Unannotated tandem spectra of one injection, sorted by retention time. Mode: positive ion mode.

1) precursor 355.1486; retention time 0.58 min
strong (>30%): 163.0368 164.0684
medium (5-30%): 117.0288 135.0434 145.0279 164.0407 165.0703 182.0788
weak (<5%): 183.0836

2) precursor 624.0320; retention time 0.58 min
strong (>30%): 622.0291
medium (5-30%): 477.9875 540.0045
weak (<5%): 393.9688 413.9765 415.9698 455.9859 475.9919 558.0144 624.0329

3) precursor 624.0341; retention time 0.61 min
strong (>30%): 622.0294
medium (5-30%): 477.9875 540.0046 558.0145
weak (<5%): 331.9491 393.9691 415.9686 455.9850 475.9923 624.0312

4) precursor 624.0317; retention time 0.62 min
strong (>30%): 622.0286
medium (5-30%): 477.9869 540.0043 558.0143
weak (<5%): 393.9685 413.9738 415.9704 455.9851 475.9913 624.0308

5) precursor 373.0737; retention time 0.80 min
strong (>30%): 163.0367
medium (5-30%): 135.0427 145.0265 164.0394
weak (<5%): 117.0335 146.0302

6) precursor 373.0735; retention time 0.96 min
strong (>30%): 163.0366
medium (5-30%): 117.0321 135.0420 145.0269 164.0408
weak (<5%): 107.0460 146.0293 147.0261 181.0422

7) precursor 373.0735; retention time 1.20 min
strong (>30%): 163.0367
medium (5-30%): 135.0418 145.0261 164.0414
weak (<5%): 179.0320

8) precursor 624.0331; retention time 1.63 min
strong (>30%): 622.0294
medium (5-30%): 477.9863 540.0043
weak (<5%): 331.9510 393.9689 415.9690 455.9848 475.9916 558.0138 624.0326

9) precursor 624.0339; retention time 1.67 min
strong (>30%): 622.0284
medium (5-30%): 477.9863 540.0045
weak (<5%): 393.9673 413.9762 415.9711 455.9842 475.9929 558.0138 624.0316

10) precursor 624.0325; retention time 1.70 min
strong (>30%): 622.0283
medium (5-30%): 477.9880 540.0038
weak (<5%): 331.9514 393.9685 415.9704 455.9860 475.9932 558.0149 624.0320

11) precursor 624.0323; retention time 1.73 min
strong (>30%): 622.0283
medium (5-30%): 477.9878 540.0043
weak (<5%): 393.9679 415.9699 455.9847 475.9916 541.0049 558.0134 624.0325

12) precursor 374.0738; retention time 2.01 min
strong (>30%): 163.0364
medium (5-30%): 135.0436 145.0276 152.9834 164.0411 185.0182 213.0029 215.0507 317.0578 359.0706

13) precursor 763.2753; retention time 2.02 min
strong (>30%): 409.1089 409.1812
medium (5-30%): 163.0358 247.0545 377.0811 410.1158 410.1829 411.1885
weak (<5%): 411.1183

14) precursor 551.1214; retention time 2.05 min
strong (>30%): 163.0363
medium (5-30%): 135.0424 145.0267 164.0392 207.1330 218.9949 387.0585 393.0438 411.0572 429.0662

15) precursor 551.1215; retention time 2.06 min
strong (>30%): 163.0369
medium (5-30%): 135.0410 145.0262 164.0406 213.0044 231.0167 237.0037 393.0460 411.0578 429.0716

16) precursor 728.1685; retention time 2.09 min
strong (>30%): 163.0366 377.0824
medium (5-30%): 378.0858
weak (<5%): 164.0396 185.0184 197.0379 215.0509 355.0975 359.0711 393.0460

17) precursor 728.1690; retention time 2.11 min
strong (>30%): 163.0365 377.0824
medium (5-30%): 164.0401 215.0504 373.1772 378.0845
weak (<5%): 359.0707 377.1314 409.1801 429.0673

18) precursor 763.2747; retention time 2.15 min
strong (>30%): 409.1076 409.1797
medium (5-30%): 163.0354 247.0556 373.1800 377.0805 410.1105 410.1820 411.1906 425.1353

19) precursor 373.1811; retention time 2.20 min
strong (>30%): 373.1804
medium (5-30%): 163.0378 177.0505 329.1523 371.1647
weak (<5%): 147.0394

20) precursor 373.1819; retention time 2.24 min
strong (>30%): 373.1811
medium (5-30%): 163.0368 329.1531 371.1614
weak (<5%): 211.1288 330.1570

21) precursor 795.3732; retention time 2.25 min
strong (>30%): 409.1818
medium (5-30%): 409.1083 410.1843
weak (<5%): 208.1385 247.0542 303.0482 410.1132 411.1873 439.1537 633.1384

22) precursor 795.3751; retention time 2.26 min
strong (>30%): 409.1819
medium (5-30%): 409.1083 410.1851
weak (<5%): 207.1345 247.0549 410.1123 411.1105 411.1880

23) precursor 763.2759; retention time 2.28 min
strong (>30%): 409.1823
medium (5-30%): 163.0363 247.0552 377.0811 409.1078 410.1840 411.1900
weak (<5%): 207.1350 373.1802 374.1817

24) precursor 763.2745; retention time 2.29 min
strong (>30%): 409.1080 409.1811
medium (5-30%): 163.0376 247.0536 377.0811 410.1100 410.1851 411.1928
weak (<5%): 203.0486 381.1489

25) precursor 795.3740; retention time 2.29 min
strong (>30%): 409.1081 409.1814
medium (5-30%): 163.0363 203.0497 247.0555 410.1118 410.1828 411.1594 411.1899 439.1539

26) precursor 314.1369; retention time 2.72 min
strong (>30%): 121.0631 145.0261 177.0522
medium (5-30%): 117.0322 146.0293 149.0574 178.0551 181.0721 269.0859 314.1336

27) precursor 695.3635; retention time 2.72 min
strong (>30%): 222.1103 695.3646
medium (5-30%): 223.1129 293.1841
weak (<5%): 165.0522 221.1264 294.1870 457.2312 513.3052 531.3163

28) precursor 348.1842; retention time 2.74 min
strong (>30%): 123.0424 222.1100 293.1834
medium (5-30%): 124.0451 129.1365 137.0573 165.0515 177.0526 223.1132 294.1857

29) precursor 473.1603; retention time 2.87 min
strong (>30%): 137.0939 177.0518 314.1357 473.1596
medium (5-30%): 138.0992 149.0936 161.1298 189.1241 207.1359 209.1512

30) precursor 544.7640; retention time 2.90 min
strong (>30%): 544.7642
medium (5-30%): 448.3449 535.7618 536.2544
weak (<5%): 133.0979 145.0455 251.1748 269.1867 455.1877 464.1952

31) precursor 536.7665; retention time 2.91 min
strong (>30%): 457.2040 457.7067 527.7610 528.2628
medium (5-30%): 145.0476 161.1299 255.2069 448.3413 458.2069 536.7651

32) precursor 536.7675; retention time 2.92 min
strong (>30%): 457.2048 457.7055 527.7599 528.2640
medium (5-30%): 161.1294 448.3403 456.1956 458.2049 528.7665 536.7671

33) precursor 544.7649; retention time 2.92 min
strong (>30%): 544.7642
medium (5-30%): 138.0903 145.0502 251.1783 448.3422 455.1851 464.1841 500.3185 535.7580 536.2591

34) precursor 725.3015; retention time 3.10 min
strong (>30%): 166.0837 339.0951 371.1218
medium (5-30%): 138.0892 340.0972 357.1051 372.1258 496.1671 504.1739 536.1999

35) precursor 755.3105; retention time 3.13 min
strong (>30%): 368.0961 369.1053 400.1248 401.1307 566.2098
medium (5-30%): 315.0951 347.1220 370.1072 534.1854 567.2160

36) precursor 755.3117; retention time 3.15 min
strong (>30%): 368.0986 369.1057 400.1243 401.1302 566.2110
medium (5-30%): 315.0941 347.1207 370.1074 534.1818 567.2111

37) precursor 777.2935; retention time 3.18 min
strong (>30%): 391.0881 423.1133 588.1927 589.1987 777.2925
medium (5-30%): 369.1031 392.0896 424.1170 425.1182 620.2207

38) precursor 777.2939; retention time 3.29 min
strong (>30%): 391.0881 423.1139 588.1923 777.2943
medium (5-30%): 369.1038 392.0904 424.1158 589.1980 590.2017 620.2167

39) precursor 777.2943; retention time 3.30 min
strong (>30%): 391.0881 423.1136 588.1942 589.1996 777.2934
medium (5-30%): 347.0980 369.1023 392.0896 424.1173 590.2005

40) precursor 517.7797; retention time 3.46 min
strong (>30%): 416.3522
medium (5-30%): 115.0378 145.0482 163.0585 255.2086 417.3551
weak (<5%): 97.0278 127.0374 133.0480 295.1010

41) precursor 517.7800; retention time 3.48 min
strong (>30%): 416.3520
medium (5-30%): 115.0377 127.0374 145.0480 163.0585 255.2091 417.3545
weak (<5%): 97.0274 133.0484 418.3560

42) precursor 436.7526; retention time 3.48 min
strong (>30%): 416.3511
medium (5-30%): 145.0476 255.2087 417.3541 418.3559
weak (<5%): 97.0274 127.0364 161.1300 163.0576 273.2194

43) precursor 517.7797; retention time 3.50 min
strong (>30%): 416.3514
medium (5-30%): 115.0372 127.0373 145.0478 163.0582 255.2087 417.3543
weak (<5%): 97.0271 295.1012 418.3559

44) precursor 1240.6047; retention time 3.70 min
strong (>30%): 207.0631 1240.6063
medium (5-30%): 161.1300 175.0364 208.0663 255.2082 273.2185 369.1158 416.3507 1222.5961

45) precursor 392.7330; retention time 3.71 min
strong (>30%): 175.0366 207.0633
medium (5-30%): 119.0475 147.0421 161.1301 176.0408 208.0671 255.2089 273.2182
weak (<5%): 256.2106

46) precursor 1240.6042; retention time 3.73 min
strong (>30%): 207.0630 1240.6111
medium (5-30%): 145.0475 175.0353 208.0657 255.2069 273.2176 369.1161 398.3374 416.3481

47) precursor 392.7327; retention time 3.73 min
strong (>30%): 175.0366 207.0618
medium (5-30%): 119.0480 147.0421 161.1320 176.0396 208.0656 255.2094 273.2190
weak (<5%): 114.0889

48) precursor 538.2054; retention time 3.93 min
strong (>30%): 177.0520
medium (5-30%): 145.0269 178.0561 191.0646 219.1343 257.1884 275.1981 293.2066 416.3524 535.7554

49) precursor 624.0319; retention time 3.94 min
strong (>30%): 622.0283
medium (5-30%): 540.0034 558.0151
weak (<5%): 331.9504 351.9581 393.9687 455.9874 475.9947 477.9871 624.0312

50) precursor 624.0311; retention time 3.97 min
strong (>30%): 622.0278
medium (5-30%): 540.0041 558.0139
weak (<5%): 207.0634 393.9678 413.9732 455.9839 475.9922 477.9881 624.0319

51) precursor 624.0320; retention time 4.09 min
strong (>30%): 622.0290
medium (5-30%): 477.9864 540.0052
weak (<5%): 393.9685 413.9745 415.9727 455.9844 475.9935 558.0131 624.0325

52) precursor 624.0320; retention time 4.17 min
strong (>30%): 622.0283
medium (5-30%): 477.9886 540.0045
weak (<5%): 331.9521 351.9574 393.9701 455.9847 475.9924 558.0150 624.0322

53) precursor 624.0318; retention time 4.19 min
strong (>30%): 622.0284
medium (5-30%): 477.9888 540.0055 558.0152
weak (<5%): 331.9513 393.9702 413.9748 455.9859 475.9926 624.0326

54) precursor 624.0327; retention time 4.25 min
strong (>30%): 622.0283
medium (5-30%): 540.0039 558.0131
weak (<5%): 325.1035 351.0853 393.9684 415.9696 455.9849 475.9915 477.9872

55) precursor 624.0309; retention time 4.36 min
strong (>30%): 622.0284
medium (5-30%): 540.0044
weak (<5%): 393.9684 413.9747 415.9702 455.9843 475.9936 477.9875 558.0162 624.0298

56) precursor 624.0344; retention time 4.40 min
strong (>30%): 622.0282
medium (5-30%): 477.9867 540.0046
weak (<5%): 393.9685 413.9748 415.9712 455.9849 475.9921 558.0136 624.0323

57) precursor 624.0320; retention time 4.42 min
strong (>30%): 622.0285
medium (5-30%): 540.0046
weak (<5%): 331.9501 393.9697 415.9697 455.9841 475.9901 477.9881 558.0145 624.0344

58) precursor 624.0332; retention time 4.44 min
strong (>30%): 622.0289
medium (5-30%): 477.9876 540.0043 558.0155
weak (<5%): 393.9687 413.9762 415.9712 455.9846 475.9922 624.0330

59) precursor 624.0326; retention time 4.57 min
strong (>30%): 622.0287
medium (5-30%): 477.9868 540.0056 558.0130
weak (<5%): 393.9670 413.9723 415.9696 455.9840 475.9919 624.0320

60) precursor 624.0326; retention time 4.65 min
strong (>30%): 622.0290
medium (5-30%): 477.9870 540.0045
weak (<5%): 331.9499 393.9678 413.9743 455.9858 475.9932 558.0154 624.0314

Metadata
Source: Solanum lycopersicum
Instrument: maXis
Preparation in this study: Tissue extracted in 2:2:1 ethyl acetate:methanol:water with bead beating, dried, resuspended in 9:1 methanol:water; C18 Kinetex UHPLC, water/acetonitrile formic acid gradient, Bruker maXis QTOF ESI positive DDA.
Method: maXis QTOF, C18, positive mode
Material: petiole
Data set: 3D Nightshade MaXis
